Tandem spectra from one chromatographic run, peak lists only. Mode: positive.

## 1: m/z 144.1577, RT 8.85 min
[67.054, 28] [85.065, 100]

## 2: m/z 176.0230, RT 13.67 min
[58.925, 6] [98.975, 11] [116.986, 8] [118.086, 100]

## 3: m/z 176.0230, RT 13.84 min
[98.975, 22] [116.986, 14] [118.086, 100] [131.012, 6]

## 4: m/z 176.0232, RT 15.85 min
[98.975, 42] [116.986, 33] [118.086, 100] [134.996, 11]

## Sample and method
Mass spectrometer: Thermo Fusion
Method: positive ion mode
Run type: standard
Material: metabolite standards
Study: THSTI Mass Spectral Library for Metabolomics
